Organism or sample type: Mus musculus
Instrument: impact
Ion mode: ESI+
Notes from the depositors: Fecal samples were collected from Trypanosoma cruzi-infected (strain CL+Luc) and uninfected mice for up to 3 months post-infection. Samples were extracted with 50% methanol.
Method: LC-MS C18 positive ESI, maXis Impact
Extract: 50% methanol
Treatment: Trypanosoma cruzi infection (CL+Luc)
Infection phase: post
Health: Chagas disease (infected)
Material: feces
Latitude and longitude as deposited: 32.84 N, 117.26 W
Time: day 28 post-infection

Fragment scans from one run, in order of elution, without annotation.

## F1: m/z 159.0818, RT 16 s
60.0883 36
70.0734 30
83.0564 53
84.0514 26
85.0197 53
101.0651 100
103.0295 75
115.0300 28
121.0397 39
133.0401 84

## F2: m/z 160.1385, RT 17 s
60.0895 16
70.0713 8
83.0560 12
85.0194 12
101.0656 26
103.0299 22
115.0313 12
133.0407 22
151.0504 9
160.1389 100

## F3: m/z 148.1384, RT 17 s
60.0899 3
68.9887 3
82.0194 3
84.0506 53
84.0870 100
85.0911 8
86.9994 7
105.0079 7
130.0910 4
148.1388 36

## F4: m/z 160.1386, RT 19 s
85.0208 26
86.9985 24
101.0653 30
103.0308 37
105.0104 12
115.0294 21
133.0404 35
138.9677 13
151.0512 16
160.1387 100

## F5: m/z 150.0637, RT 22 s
68.9889 33
84.0513 51
86.9986 100
96.9948 26
100.0301 20
105.0092 86
110.0143 32
123.0185 19
128.0244 54
146.0354 22

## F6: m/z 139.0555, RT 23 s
81.0509 20
93.0512 100
94.0502 13
95.0670 27
110.0399 32
119.0409 29
120.0445 8
121.0456 64
137.0508 43
139.0556 20

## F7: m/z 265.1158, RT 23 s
81.0517 9
98.9820 10
122.0771 100
129.0092 12
144.0533 44
155.0238 10
172.9839 8
173.0342 8
190.9935 11
218.9890 18

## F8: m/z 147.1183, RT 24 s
84.0512 42
84.0873 100
85.0546 3
113.0141 2
128.0541 3

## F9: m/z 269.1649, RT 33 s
110.0767 100
121.0704 10
122.0767 10
130.0903 8
136.0679 100
137.0518 46
138.1115 9
150.0584 10
166.1013 10
174.9915 10

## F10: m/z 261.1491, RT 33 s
84.0493 15
84.0870 100
86.1026 60
130.0559 24
130.0915 11
132.1079 20
147.0833 12
170.0877 10
195.1185 27
213.1285 15

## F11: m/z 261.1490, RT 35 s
84.0508 25
84.0869 100
85.0897 11
86.1030 59
130.0552 33
130.0924 19
142.0557 13
170.0851 12
195.1179 27
246.0910 13

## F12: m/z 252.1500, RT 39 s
84.0519 20
84.0865 55
110.0778 16
129.1092 16
130.0913 34
136.0680 100
137.0504 15
141.1090 14
162.0823 20
192.0559 14

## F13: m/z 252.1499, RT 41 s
84.0507 20
84.0874 35
120.0861 21
129.1078 16
130.0920 28
136.0677 100
137.0506 15
141.1087 15
162.0822 16
234.9561 19

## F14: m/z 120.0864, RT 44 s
77.0456 48
91.0599 48
95.0550 23
102.0516 6
103.0602 100
104.0620 11
105.0507 66
106.0527 10
118.0710 8
120.0869 18

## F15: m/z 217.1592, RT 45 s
70.0721 12
72.0877 100
73.0924 8
84.0862 26
84.9642 7
116.0770 16
129.1065 8
130.0913 7
171.0002 8
202.1027 8

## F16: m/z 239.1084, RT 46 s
84.0862 12
91.0608 19
119.0543 20
123.0501 21
130.0912 9
136.0812 100
147.0493 18
165.0598 18
179.0605 40
224.0981 10

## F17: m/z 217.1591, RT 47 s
70.0723 9
72.0875 100
84.0870 24
86.1032 20
116.0761 26
118.0937 7
136.9361 9
158.9339 6
171.0007 9
202.1030 10

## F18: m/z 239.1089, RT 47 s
84.0879 16
91.0611 16
119.0529 20
123.0496 30
136.0811 100
146.1008 10
147.0487 17
165.0599 22
179.0611 48
224.0940 20

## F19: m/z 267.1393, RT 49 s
84.0867 10
98.9816 8
103.0607 20
110.0753 9
120.0502 22
120.0864 100
123.0504 13
136.0683 19
150.0622 11
152.0618 15

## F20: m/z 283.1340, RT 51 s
84.0861 17
103.0610 16
110.0737 16
120.0854 100
123.0960 18
136.0814 35
146.0657 40
165.0594 23
177.0597 22
188.0766 37

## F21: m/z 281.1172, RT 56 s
84.0873 11
103.0599 9
110.0782 8
120.0862 100
130.0909 9
146.0649 9
151.1291 25
219.1915 11
235.1853 46
236.1885 9

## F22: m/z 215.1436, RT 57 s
70.0723 23
72.0879 37
84.0885 10
84.9667 33
104.9669 6
110.0753 7
116.0766 100
168.9786 6
174.9881 7
184.9701 7

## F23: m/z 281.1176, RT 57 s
84.0869 11
120.0862 100
121.0890 14
136.0818 9
146.0663 12
150.1203 10
151.1276 40
219.1884 10
235.1844 53
236.1875 12

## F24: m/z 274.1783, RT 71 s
84.0861 7
86.1036 20
146.0144 6
148.9961 5
198.9335 15
216.9470 22
229.0081 6
234.9564 100
247.0179 7
252.9678 22

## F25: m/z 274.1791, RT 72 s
84.0866 11
86.1033 33
157.1381 8
198.9348 24
210.9968 9
216.9446 25
229.0021 8
234.9550 100
235.9567 10
252.9669 26

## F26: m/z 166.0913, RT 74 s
84.9658 30
91.0598 8
93.0757 12
95.0539 5
103.0602 73
104.0637 7
105.0511 13
107.0549 5
120.0864 100
133.9840 8

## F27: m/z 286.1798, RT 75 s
110.0779 13
118.0710 16
132.0862 16
144.0848 33
146.0653 100
159.0963 19
188.0751 85
189.0786 21
244.9411 19
263.9071 20

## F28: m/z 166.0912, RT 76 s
84.9660 31
91.0614 9
93.0757 9
102.9761 5
103.0599 73
105.0502 14
120.0864 100
121.0891 8
133.9850 6
142.9896 5

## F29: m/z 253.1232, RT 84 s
84.0855 4
102.0593 4
120.0866 29
136.0817 4
158.9321 4
198.9339 29
216.9458 33
234.9556 100
235.9561 8
236.9543 10

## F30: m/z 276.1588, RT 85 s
84.0879 7
86.1027 12
132.1067 13
136.0822 16
198.9345 22
216.9464 35
234.9557 100
235.9538 13
236.9506 6
252.9674 19

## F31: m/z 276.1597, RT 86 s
86.1028 8
107.0548 4
132.1058 9
136.0820 11
198.9354 22
216.9459 27
234.9555 100
235.9568 9
236.9522 5
252.9676 13

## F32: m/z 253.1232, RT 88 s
84.0872 6
110.0773 4
120.0868 18
129.1126 4
166.0911 3
198.9332 20
216.9444 26
234.9559 100
235.9546 8
236.9525 7

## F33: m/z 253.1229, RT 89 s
84.0875 4
120.0863 19
169.9393 3
174.9900 4
198.9349 21
216.9450 32
217.9414 3
234.9554 100
235.9555 8
236.9512 9

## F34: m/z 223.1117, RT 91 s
84.0873 7
91.0614 6
103.0592 6
110.0762 9
120.0866 100
121.0905 10
134.9464 7
149.0669 20
160.1189 6
174.9892 11

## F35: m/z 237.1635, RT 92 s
107.0546 36
108.0562 9
120.0864 17
144.0871 9
169.9342 9
183.9161 15
198.9359 34
203.9435 9
216.9464 37
234.9559 100

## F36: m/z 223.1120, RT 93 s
84.0875 6
103.0592 12
120.0866 100
121.0711 8
121.0882 12
130.0721 5
149.0656 8
166.0902 8
174.9910 8
184.9732 9

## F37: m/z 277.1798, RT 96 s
100.0812 30
116.0771 8
118.0922 20
136.0814 35
198.9358 19
216.9471 21
234.9570 100
235.9572 18
236.9552 9
252.9660 23

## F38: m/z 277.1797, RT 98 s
100.0815 23
116.0768 9
118.0922 23
119.0543 7
136.0816 32
198.9344 14
216.9459 25
234.9557 100
235.9553 9
252.9655 15

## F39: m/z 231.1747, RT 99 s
70.0746 7
72.0875 13
74.0685 5
84.0872 5
86.1028 100
110.0787 5
146.0967 5
158.9349 9
198.9362 7
216.9425 8

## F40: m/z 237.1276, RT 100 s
107.0537 7
120.0866 49
144.0867 8
166.0912 9
183.9187 7
198.9358 19
199.9373 7
200.9348 7
216.9459 31
234.9561 100

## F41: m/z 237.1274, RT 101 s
84.0874 6
103.0603 7
107.0550 7
120.0861 89
166.0902 12
169.9394 6
183.9165 7
198.9351 15
216.9462 32
234.9554 100

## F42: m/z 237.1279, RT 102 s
84.0874 4
103.0591 6
120.0865 100
166.0924 12
169.9378 7
183.9157 8
198.9348 16
201.9296 7
216.9452 16
234.9551 76

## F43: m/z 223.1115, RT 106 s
84.0887 9
103.0591 8
107.0665 15
108.0735 36
120.0864 100
174.9897 15
176.9858 8
184.9752 10
185.0868 28
186.0943 52

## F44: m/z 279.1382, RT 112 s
91.0603 27
100.0814 13
116.0764 31
118.0905 13
119.0532 25
120.0861 22
136.0817 100
137.0839 8
235.9558 14
236.9559 12

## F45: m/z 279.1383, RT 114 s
70.0737 10
91.0611 14
100.0823 12
116.0763 36
118.0697 7
119.0551 18
120.0855 17
136.0810 100
235.9574 15
236.9531 10

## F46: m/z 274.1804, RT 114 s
121.0713 4
129.1076 15
153.0711 5
192.9151 5
198.9351 24
216.9445 32
234.9560 100
235.9570 5
236.9594 5
252.9671 17

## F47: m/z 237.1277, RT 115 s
110.0752 7
120.0860 52
166.0900 9
183.9166 13
198.9350 39
200.9378 7
203.9433 12
213.9267 8
216.9438 30
234.9541 100

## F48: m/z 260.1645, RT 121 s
86.1034 23
132.1057 17
198.9338 26
212.9225 14
216.9472 41
218.9411 14
234.9552 100
235.9574 14
236.9529 18
252.9623 21

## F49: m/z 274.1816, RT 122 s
107.0545 6
121.0712 8
129.1082 9
132.1082 4
198.9360 15
216.9448 29
234.9558 100
235.9597 5
236.9568 4
252.9667 12

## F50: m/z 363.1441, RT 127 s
86.0408 13
113.0756 8
120.0858 7
232.1101 8
260.1088 41
278.1185 46
279.1198 8
304.0968 100
305.1018 12
320.9049 7

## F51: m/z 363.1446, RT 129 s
86.0395 10
111.0587 5
113.0817 5
150.0609 11
231.0865 5
232.1150 7
260.1082 36
278.1180 34
304.0965 100
305.1021 14

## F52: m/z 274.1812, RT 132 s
86.1030 12
110.0758 9
115.0925 7
121.0716 8
129.1096 7
132.1062 7
198.9354 24
216.9473 27
234.9561 100
252.9673 23

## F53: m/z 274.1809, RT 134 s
84.0495 5
84.9658 5
86.1038 14
129.1065 8
132.1089 8
159.0993 5
198.9344 26
216.9452 33
234.9570 100
252.9675 20

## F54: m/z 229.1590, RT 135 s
69.0780 5
70.0721 47
84.0878 8
86.1027 75
105.0491 5
116.0760 100
130.0900 5
158.0623 4
174.9881 10
200.9545 5

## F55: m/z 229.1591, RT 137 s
69.0778 9
70.0723 18
86.1022 65
116.0762 100
117.0802 5
130.0693 3
149.0640 5
157.9821 3
174.9928 4
200.9501 4

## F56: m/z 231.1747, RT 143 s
70.0727 38
71.0760 4
72.0872 56
74.0662 4
84.0878 8
86.1029 61
87.1049 3
116.0762 100
117.0798 5
132.1080 5

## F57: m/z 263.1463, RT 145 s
70.0714 17
86.1018 17
132.0853 13
137.0647 69
142.0685 16
144.0862 26
159.0960 17
170.0649 100
188.0761 28
234.9535 17

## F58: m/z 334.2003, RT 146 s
86.1025 29
102.0609 50
130.0916 100
132.1069 36
155.0861 25
157.1019 18
173.0970 42
175.1119 49
197.1339 22
233.1541 24

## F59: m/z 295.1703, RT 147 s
84.0876 29
86.1026 100
107.0551 15
120.0860 24
129.1066 15
136.0814 36
137.0643 37
165.0604 16
206.1222 19
236.1328 16

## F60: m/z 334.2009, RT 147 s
74.0670 21
84.0516 16
86.1039 33
102.0609 28
130.0919 100
132.1064 23
157.1012 18
173.0976 27
175.1128 26
233.1548 23

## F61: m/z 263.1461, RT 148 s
84.0875 20
86.1034 19
110.0765 13
120.0876 17
137.0657 25
142.0717 25
159.0977 13
170.0644 100
171.0692 16
188.0749 45

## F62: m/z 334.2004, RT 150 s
74.0665 16
86.1031 38
102.0611 21
110.0779 23
112.0813 16
130.0916 100
136.0814 26
157.1053 15
173.0969 16
175.1124 29

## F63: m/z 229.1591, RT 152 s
70.0722 30
72.0880 14
84.0870 7
86.1028 52
110.0764 4
116.0763 100
117.0773 3
123.0506 5
130.0908 3
149.0638 7

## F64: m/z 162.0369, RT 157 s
89.0450 33
105.0503 9
107.0552 10
116.0550 100
117.0611 12
133.0576 12
134.0661 32
143.0421 5
144.0498 70
145.0521 5

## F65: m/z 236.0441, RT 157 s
134.0643 10
144.0502 14
146.0643 10
162.0607 100
163.0625 8
164.0746 15
202.0226 12
210.0474 7
218.0199 10
220.0323 14

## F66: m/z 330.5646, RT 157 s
162.0601 100
163.0631 9
202.0224 10
208.0649 20
220.0325 11
236.0274 8
238.0430 12
246.0120 12
264.0222 23
282.0324 35

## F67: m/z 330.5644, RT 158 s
162.0602 100
163.0632 11
202.0220 9
208.0651 20
220.0330 11
238.0429 12
246.0120 13
256.0542 7
264.0226 23
282.0323 36

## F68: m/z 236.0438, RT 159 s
134.0647 9
144.0501 16
146.0657 10
162.0603 100
163.0638 11
164.0743 13
202.0238 13
210.0488 10
218.0180 9
220.0330 16

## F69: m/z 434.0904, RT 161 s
162.0600 68
163.0634 8
208.0649 44
209.0681 6
230.0468 100
231.0502 6
246.0118 12
264.0219 25
282.0323 37
300.0435 6

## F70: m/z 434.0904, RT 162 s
162.0601 75
163.0633 9
208.0653 43
209.0684 6
230.0468 100
231.0500 6
246.0116 12
264.0220 25
282.0323 39
300.0422 5

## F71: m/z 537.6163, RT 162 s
162.0599 65
163.0638 6
208.0650 100
209.0683 12
246.0111 11
264.0226 22
282.0324 37
453.0633 57
454.0661 14
471.0735 25

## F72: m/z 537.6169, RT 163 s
162.0603 71
190.0548 9
208.0653 100
209.0687 11
246.0121 11
264.0220 23
282.0323 39
453.0630 60
454.0667 15
471.0736 24

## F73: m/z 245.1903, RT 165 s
86.1029 26
144.0502 15
162.0603 100
192.0378 12
202.0221 16
210.0487 12
218.0176 10
220.0327 20
236.0276 12
238.0433 16

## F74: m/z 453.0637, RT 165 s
86.1030 34
110.0769 33
129.1080 14
162.0602 75
208.0646 42
245.1898 48
246.0110 33
264.0226 65
282.0320 100
453.0631 14

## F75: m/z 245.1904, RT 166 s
85.0342 13
86.1028 100
162.0600 92
164.0754 14
202.0230 16
210.0475 15
218.0171 13
220.0318 22
236.0266 16
238.0427 21

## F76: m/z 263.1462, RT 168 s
84.0875 11
86.1022 18
91.0604 11
103.0599 13
104.0594 16
110.0765 24
120.0865 100
162.0613 11
170.0649 30
188.0764 13

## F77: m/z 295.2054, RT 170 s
91.0608 15
107.0551 32
119.0550 19
120.0861 17
136.0814 100
137.0845 8
150.0826 36
162.0600 8
206.1222 42
278.1795 26

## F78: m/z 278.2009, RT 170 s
70.0727 49
84.0876 40
86.1030 30
120.0877 21
130.0919 32
147.1177 34
169.1392 26
185.1683 22
198.9361 21
234.9560 100

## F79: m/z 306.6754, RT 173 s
86.1031 47
110.0769 100
129.1068 25
130.0704 23
176.0865 34
221.1087 40
221.1694 30
239.1198 23
264.2096 23
267.1136 30

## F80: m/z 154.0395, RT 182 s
89.0449 6
105.0502 4
117.0626 8
128.0545 100
129.0530 15
130.0680 5
145.0561 12
146.0650 60
147.0680 5

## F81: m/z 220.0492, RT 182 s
118.0699 10
128.0548 42
130.0704 23
132.0502 15
146.0659 100
147.0673 9
158.0656 8
184.0129 16
202.0222 39
217.9943 8

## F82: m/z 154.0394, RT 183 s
77.0450 7
116.0538 7
117.0642 8
128.0552 100
129.0592 22
130.0698 12
132.0499 14
133.0560 6
145.0553 7
146.0649 67

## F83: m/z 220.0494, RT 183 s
107.0558 7
128.0542 34
130.0721 10
132.0501 9
146.0652 100
147.0699 15
184.0114 19
202.0234 28
203.0248 7
204.0366 8

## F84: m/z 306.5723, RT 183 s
132.0868 13
146.0653 100
147.0683 11
159.0967 27
188.0763 27
202.0227 14
220.0333 17
238.0426 16
248.0273 22
266.0375 26

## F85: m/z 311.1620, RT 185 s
84.0874 6
86.1025 7
96.0524 7
129.1071 8
136.0447 100
146.0639 16
220.0317 6
248.0286 8
266.0363 13
284.0235 8

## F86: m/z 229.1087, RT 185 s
128.0554 28
146.0652 100
183.0966 15
184.0122 33
186.0275 11
202.0231 62
204.0382 9
220.0327 63
221.0356 8
222.0481 10

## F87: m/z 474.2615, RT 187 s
86.1027 52
146.0654 100
167.0757 25
174.0589 26
187.1490 27
192.0706 99
201.1293 25
215.1427 22
222.1168 80
474.2615 34

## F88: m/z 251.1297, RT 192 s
84.0872 38
91.0604 21
107.0548 76
112.1176 60
155.1240 99
156.1255 33
182.0757 23
210.0703 27
225.0955 100
226.0983 94

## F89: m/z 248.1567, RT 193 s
84.0873 15
107.0546 14
112.1177 21
113.0766 12
120.0625 10
131.0547 11
155.1230 58
210.0721 15
225.0954 100
226.0980 12

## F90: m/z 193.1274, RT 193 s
91.0602 36
105.0755 36
118.0710 6
128.0552 60
129.0576 13
131.0904 8
132.0499 9
133.1070 39
146.0653 100
147.0686 19

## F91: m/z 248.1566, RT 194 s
84.0875 13
91.0603 13
107.0550 10
112.1179 22
113.0767 11
131.0551 12
155.1232 56
210.0720 17
225.0951 100
226.0988 14

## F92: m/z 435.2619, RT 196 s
72.0886 41
86.1025 100
120.0866 35
129.1086 42
185.1703 87
199.1128 66
204.1402 36
227.1060 78
267.0947 48
285.1048 100

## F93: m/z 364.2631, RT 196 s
107.0550 19
110.0770 30
120.0859 44
127.1291 34
128.1124 100
129.1110 16
199.1852 16
206.1208 20
220.1389 19
364.2646 30

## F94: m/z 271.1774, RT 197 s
84.0871 19
107.0546 100
112.1182 45
135.0501 18
150.0728 52
151.0794 12
155.1238 52
163.0813 25
165.0963 27
191.0748 41

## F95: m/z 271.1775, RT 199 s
84.0861 16
107.0552 100
112.1180 32
113.0762 17
135.0501 20
150.0731 56
155.1223 47
163.0808 19
165.0959 19
191.0778 29

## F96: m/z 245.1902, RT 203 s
72.0873 12
86.1023 19
91.0602 26
105.0767 11
119.0913 100
120.0946 17
133.1058 36
137.1009 40
161.1010 23
179.1108 19

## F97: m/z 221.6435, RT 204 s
107.0548 100
108.0580 7
116.0548 6
121.0699 5
134.0652 7
144.0495 13
148.0441 5
162.0601 61
163.0633 5
206.1222 20

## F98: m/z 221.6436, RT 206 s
100.0800 6
107.0550 100
108.0548 6
121.0708 7
123.0498 9
134.0658 8
144.0495 14
162.0602 64
163.0639 7
206.1233 19

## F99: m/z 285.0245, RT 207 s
92.0556 65
93.0596 4
108.0500 100
109.0534 6
110.0667 6
120.0613 5
130.0230 11
132.0173 5
152.0222 11
156.0170 97

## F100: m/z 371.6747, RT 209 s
70.0720 16
86.1021 34
110.0770 100
111.0609 15
120.0865 28
121.0491 19
153.0712 60
171.0284 15
217.1385 96
245.1328 43

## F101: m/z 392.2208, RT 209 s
86.1034 26
98.1032 39
110.0769 17
120.0854 28
155.1213 13
199.1500 47
200.1442 13
235.1214 12
319.1770 100
320.1785 13

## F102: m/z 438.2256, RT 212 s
132.0711 20
147.0498 48
201.0595 20
204.1063 21
205.1384 15
206.1220 100
256.0649 10
277.1949 28
294.2219 28
323.0959 14

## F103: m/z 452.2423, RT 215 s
86.1029 10
100.0817 29
120.0859 4
146.0865 100
147.0900 7
156.0713 9
213.1644 9
239.1809 4
241.1577 4
259.1696 18

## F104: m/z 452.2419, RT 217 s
86.1030 7
100.0816 31
120.0872 4
146.0863 100
147.0898 8
156.0713 7
213.1652 5
241.1597 6
259.1695 18
347.1306 5

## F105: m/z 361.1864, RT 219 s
86.1028 7
110.0767 3
120.0871 5
136.0824 6
137.0645 3
149.0650 6
231.1254 3
289.1661 100
290.1680 14
361.1875 68

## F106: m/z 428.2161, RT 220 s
86.1033 38
101.0770 21
110.0770 100
120.0872 33
159.1184 13
208.1128 15
217.1381 73
232.0787 27
233.1706 13
245.1330 46

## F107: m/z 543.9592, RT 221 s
86.1028 65
104.0582 36
110.0771 60
136.0805 37
158.1053 66
203.1254 100
252.1109 38
451.4965 34
498.4924 41
539.2601 43

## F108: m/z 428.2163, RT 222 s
70.0716 16
84.0508 18
86.1027 47
110.0768 100
120.0853 42
216.1282 33
217.1385 72
232.0790 31
245.1322 51
273.1278 15

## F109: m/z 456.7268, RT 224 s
70.0711 18
86.1026 52
110.0777 69
120.0870 35
143.1234 100
171.1179 22
206.1218 14
217.1387 72
232.0784 33
245.1318 46

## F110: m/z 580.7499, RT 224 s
86.1024 31
110.0769 100
120.0861 24
136.0811 39
154.0672 17
159.0956 25
176.0966 30
217.1377 24
245.1325 21
249.1627 28

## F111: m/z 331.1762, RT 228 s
120.0847 2
155.0892 3
211.1541 2
241.2004 3
251.1827 2
259.1554 84
260.1571 6
269.1945 6
273.1705 4
331.1761 100

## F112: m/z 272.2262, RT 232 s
70.0705 6
95.0900 6
105.0762 6
119.0903 6
123.1242 4
131.0898 5
222.1902 25
254.2153 100
255.2200 9
272.2271 30

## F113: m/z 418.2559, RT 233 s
100.0822 56
107.0543 41
137.0643 100
159.0963 54
220.1371 88
221.1407 30
237.1628 45
250.1484 51
259.1680 91
267.1759 30

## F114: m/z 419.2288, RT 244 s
120.0864 6
133.1060 5
180.1096 6
228.0525 5
258.1692 6
347.2068 96
348.2114 22
349.2115 4
416.2671 4
419.2269 100

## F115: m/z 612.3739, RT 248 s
86.1030 32
157.1392 84
185.1333 37
242.1535 56
466.2377 100
467.2426 63
468.2488 36
478.2650 33
536.2659 42
591.3174 31

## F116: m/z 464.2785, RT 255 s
86.1028 12
110.0780 30
120.0862 12
156.0824 47
180.1081 17
187.1493 100
215.1437 13
357.1129 12
391.2374 10
422.3032 10

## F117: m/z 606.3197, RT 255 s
186.1272 19
206.1223 100
277.1956 55
359.1647 86
360.1702 20
440.2580 54
441.2579 25
458.2667 42
466.2384 42
468.2504 19

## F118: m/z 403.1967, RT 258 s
120.0863 4
147.0829 3
186.1290 3
273.1695 12
331.1758 100
332.1815 14
345.1900 13
357.1655 4
401.2888 4
403.1962 96
